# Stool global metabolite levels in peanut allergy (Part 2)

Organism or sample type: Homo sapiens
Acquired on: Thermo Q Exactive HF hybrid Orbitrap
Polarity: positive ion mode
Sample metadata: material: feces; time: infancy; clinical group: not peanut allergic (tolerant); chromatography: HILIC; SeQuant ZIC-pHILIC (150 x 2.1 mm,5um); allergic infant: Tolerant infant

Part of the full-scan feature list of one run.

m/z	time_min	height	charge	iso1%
241.1172	6.67	1.9e5	-	-
154.0865	6.67	1.9e5	-	-
227.1034	6.67	1.5e5	-	-
198.0768	6.67	1.4e5	-	-
192.0658	6.67	1.4e5	-	-
283.1051	6.67	1.2e5	-	-
182.1025	6.67	1.1e5	-	-
264.0968	6.67	1.1e5	-	-
273.1931	6.67	1.0e5	-	-
86.0969	6.67	1.0e5	-	-
237.0909	6.70	3.4e5	-	-
176.1114	6.70	3.3e5	-	-
236.1119	6.70	2.6e5	-	-
269.1223	6.70	2.4e5	-	-
171.0357	6.70	2.3e5	-	-
199.0967	6.70	1.7e5	-	-
167.0858	6.70	1.7e5	-	-
271.1353	6.70	1.7e5	-	-
164.0672	6.70	1.5e5	-	-
166.0335	6.70	1.4e5	-	-
124.0399	6.70	1.2e5	-	-
100.0399	6.70	1.1e5	-	-
173.0922	6.70	1.0e5	-	-
273.1905	6.72	1.2e5	-	-
184.1082	6.72	1.1e5	-	-
88.0764	6.74	1.3e5	-	-
174.0223	6.74	1.3e5	-	-
283.1300	6.74	1.2e5	-	-
214.1076	6.74	1.1e5	-	-
97.0290	6.74	9.9e4	-	-
223.0933	6.77	4.2e5	-	-
100.0763	6.77	3.4e5	-	-
194.1398	6.77	2.3e5	-	-
128.0710	6.77	1.4e5	-	-
154.0865	6.77	1.4e5	-	-
192.1232	6.77	1.1e5	-	-
211.0715	6.77	1.1e5	-	-
90.0920	6.77	1.1e5	-	-
167.0456	6.77	1.1e5	-	-
185.1109	6.80	5.3e5	-	-
236.1835	6.80	5.1e5	-	-
433.1724	6.80	4.1e5	1	25
240.0873	6.80	3.5e5	-	-
397.1357	6.80	3.5e5	1	25
230.1030	6.80	2.5e5	-	-
248.1136	6.80	2.2e5	-	-
222.0978	6.80	2.0e5	-	-
218.1017	6.80	1.9e5	-	-
183.0764	6.80	1.9e5	-	-
146.1178	6.80	1.8e5	-	-
245.0777	6.80	1.6e5	-	-
125.0714	6.80	1.5e5	-	-
190.0905	6.80	1.4e5	-	-
159.0654	6.80	1.2e5	-	-
152.0378	6.80	1.1e5	-	-
109.0289	6.80	1.0e5	-	-
397.1323	6.82	4.1e5	1	21
236.1132	6.82	4.1e5	-	-
204.0868	6.82	3.8e5	-	-
215.0817	6.82	3.4e5	-	-
118.0868	6.82	2.5e5	-	-
156.0658	6.82	2.4e5	-	-
194.1391	6.82	2.3e5	-	-
168.0149	6.82	2.2e5	-	-
186.1128	6.82	2.2e5	-	-
213.1122	6.82	2.1e5	-	-
213.0912	6.82	1.7e5	-	-
227.1388	6.82	1.7e5	-	-
245.1506	6.82	1.6e5	-	-
187.0605	6.82	1.4e5	-	-
222.0968	6.82	1.4e5	-	-
387.2694	6.82	1.3e5	-	-
95.0610	6.82	1.3e5	-	-
306.1674	6.82	1.2e5	-	-
288.1574	6.82	1.2e5	-	-
145.0974	6.82	1.2e5	-	-
256.1404	6.82	1.1e5	-	-
161.0923	6.82	1.1e5	-	-
141.0910	6.82	1.1e5	-	-
323.0956	6.82	1.0e5	-	-
851.2614	6.82	1.0e5	-	-
247.1067	6.82	9.8e4	-	-
72.0814	6.85	5.1e5	-	-
438.1278	6.85	4.0e5	1	24
216.1359	6.85	2.9e5	-	-
213.0987	6.85	2.8e5	-	-
230.1015	6.85	2.4e5	-	-
113.0350	6.85	2.3e5	-	-
278.1178	6.85	2.2e5	-	-
245.0755	6.85	1.5e5	-	-
276.1540	6.85	1.5e5	-	-
589.2430	6.85	1.4e5	-	-
273.1454	6.85	1.2e5	-	-
163.1080	6.85	1.0e5	-	-
166.0470	6.88	5.3e5	-	-
143.0704	6.88	2.6e5	-	-
199.0832	6.88	1.8e5	-	-
242.1125	6.88	1.6e5	-	-
228.0978	6.88	1.6e5	-	-
307.1312	6.88	1.1e5	-	-
